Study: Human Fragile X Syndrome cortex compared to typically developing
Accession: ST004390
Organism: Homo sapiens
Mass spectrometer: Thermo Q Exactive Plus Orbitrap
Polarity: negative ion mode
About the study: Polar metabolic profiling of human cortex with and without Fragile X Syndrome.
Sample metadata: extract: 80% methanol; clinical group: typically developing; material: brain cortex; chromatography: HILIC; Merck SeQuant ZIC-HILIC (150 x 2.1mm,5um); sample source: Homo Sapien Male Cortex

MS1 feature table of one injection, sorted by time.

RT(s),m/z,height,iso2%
7,132.056,3.6e5,-
17,121.028,2.2e5,-
17,121.040,1.5e5,-
18,165.077,3.6e4,-
23,214.073,3.7e4,-
24,91.029,2.9e5,-
24,138.030,3.8e4,-
24,110.043,3.8e4,-
27,120.056,2.1e5,-
27,121.040,1.4e5,-
28,129.091,1.7e5,-
37,121.028,2.4e5,-
47,120.056,3.6e5,-
47,131.035,3.3e5,-
47,148.051,3.0e5,-
47,105.045,3.0e5,-
47,171.067,2.9e5,-
47,92.024,2.8e5,-
47,82.028,2.7e5,-
47,130.040,2.7e5,-
47,118.040,2.6e5,-
47,157.051,2.6e5,-
47,121.051,2.6e5,-
47,136.051,2.5e5,-
47,133.051,2.4e5,-
47,115.075,2.2e5,-
47,123.055,2.1e5,-
47,159.067,2.1e5,-
47,163.062,2.1e5,-
47,147.067,1.9e5,-
47,122.035,1.9e5,-
47,186.078,1.9e5,-
47,107.024,1.8e5,-
47,82.040,1.7e5,-
47,81.044,1.7e5,-
47,124.050,1.6e5,-
47,175.062,1.5e5,-
47,110.035,1.4e5,-
47,162.066,1.3e5,-
47,144.056,1.3e5,-
47,146.071,1.3e5,-
47,149.046,1.3e5,-
47,177.077,1.2e5,-
47,198.078,1.2e5,-
47,189.077,1.1e5,-
47,172.062,1.1e5,-
47,160.051,1.0e5,-
47,95.024,1.0e5,-
47,187.062,9.9e4,-
47,137.035,9.5e4,-
47,173.046,9.4e4,-
47,108.055,9.3e4,-
47,146.035,9.1e4,-
47,125.034,9.0e4,-
47,202.073,8.9e4,-
47,213.089,8.6e4,-
47,134.071,8.1e4,-
47,161.082,8.0e4,-
47,150.030,7.8e4,-
47,212.094,7.8e4,-
47,161.046,7.7e4,-
47,216.089,7.3e4,-
47,158.046,7.1e4,-
47,165.077,7.0e4,-
47,162.078,7.0e4,-
47,184.062,6.9e4,-
47,133.040,6.8e4,-
47,135.067,6.8e4,-
47,119.060,6.6e4,-
47,225.089,6.6e4,-
47,164.046,6.3e4,-
47,152.046,6.2e4,-
47,119.024,6.2e4,-
47,190.073,6.1e4,-
47,200.094,5.9e4,-
47,135.055,5.9e4,-
47,166.061,5.9e4,-
47,135.030,5.9e4,-
47,156.056,5.8e4,-
47,164.082,5.8e4,-
47,158.071,5.7e4,-
47,97.039,5.6e4,-
47,120.019,5.5e4,-
47,174.066,5.2e4,-
47,204.089,4.9e4,-
47,127.050,4.9e4,-
47,94.003,4.9e4,-
47,196.062,4.8e4,-
47,89.013,4.7e4,-
47,188.057,4.6e4,-
47,142.040,4.5e4,-
47,98.035,4.2e4,-
47,203.093,4.2e4,-
47,200.057,4.1e4,-
47,191.057,4.1e4,-
47,178.061,4.1e4,-
47,176.082,4.0e4,-
47,117.020,4.0e4,-
47,176.046,3.9e4,-
49,116.024,7.7e4,-
49,210.078,7.1e4,-
49,183.067,6.6e4,-
49,201.077,6.0e4,-
49,191.093,4.6e4,-
49,228.089,4.5e4,-
49,158.035,4.3e4,-
49,159.030,4.2e4,-
49,237.089,4.0e4,-
55,81.044,1.2e5,-
55,139.050,5.1e4,-
55,169.051,5.0e4,-
55,239.105,4.3e4,-
55,188.093,4.0e4,-
55,98.035,3.7e4,-
56,82.028,2.4e5,-
56,111.055,7.9e4,-
56,123.019,6.4e4,-
56,140.045,3.9e4,-
58,120.056,3.4e5,-
58,128.034,2.1e5,-
58,134.046,7.2e4,-
58,96.976,5.7e4,-
63,91.029,2.1e5,-
68,121.028,2.4e5,-
72,107.035,3.3e5,-
74,164.115,4.8e4,-
77,90.008,1.9e5,-
77,91.029,1.5e5,-
78,132.056,3.2e5,-
78,131.035,1.4e5,-
78,213.089,4.3e4,-
81,123.901,5.1e4,-
82,172.062,4.2e4,-
84,822.541,2.0e5,22
84,804.532,1.8e5,-
84,778.515,6.6e4,-
84,763.533,5.4e4,-
84,747.519,4.3e4,-
84,489.278,1.4e5,-
84,463.265,1.0e5,-
84,661.440,9.5e4,-
84,462.257,3.8e4,-
84,450.257,3.8e4,-
84,474.258,3.7e4,-
84,438.798,3.6e4,-
85,863.566,3.2e5,24
85,857.520,3.2e5,-
85,98.738,3.2e5,-
85,883.536,3.2e5,-
85,861.550,2.3e5,-
85,760.515,1.9e5,-
85,451.806,1.4e5,-
85,834.577,1.4e5,-
85,833.520,1.2e5,-
85,859.532,1.2e5,-
85,809.518,1.2e5,-
85,480.406,1.2e5,-
85,100.515,1.1e5,-
85,419.785,1.1e5,-
85,774.530,1.0e5,-
85,914.640,9.9e4,-
85,98.736,9.6e4,-
85,808.511,9.5e4,-
85,89.618,7.9e4,-
85,87.394,7.4e4,-
85,134.046,6.6e4,-
85,913.582,6.5e4,-
85,911.566,6.3e4,-
85,100.627,5.6e4,-
85,98.396,5.3e4,-
85,930.636,5.0e4,-
85,869.556,4.4e4,-
85,479.320,4.4e4,-
85,92.839,4.1e4,-
85,353.216,4.1e4,-
85,415.272,3.9e4,-
85,89.729,3.9e4,-
86,383.353,1.1e5,-
86,564.345,9.7e4,-
86,433.294,8.3e4,-
86,421.227,7.8e4,-
86,496.383,5.5e4,-
86,403.753,4.5e4,-
87,886.609,3.9e5,-
87,838.561,3.9e5,-
87,810.529,3.8e5,-
87,416.761,3.1e5,-
87,862.609,3.0e5,14
87,812.546,2.6e5,-
87,379.753,2.5e5,-
87,418.777,2.4e5,-
87,866.593,2.2e5,26
87,87.729,2.0e5,-
87,404.761,1.9e5,-
87,840.576,1.9e5,-
87,770.535,1.7e5,-
87,405.769,1.6e5,-
87,744.520,1.5e5,-
87,860.594,1.5e5,-
87,98.850,1.5e5,-
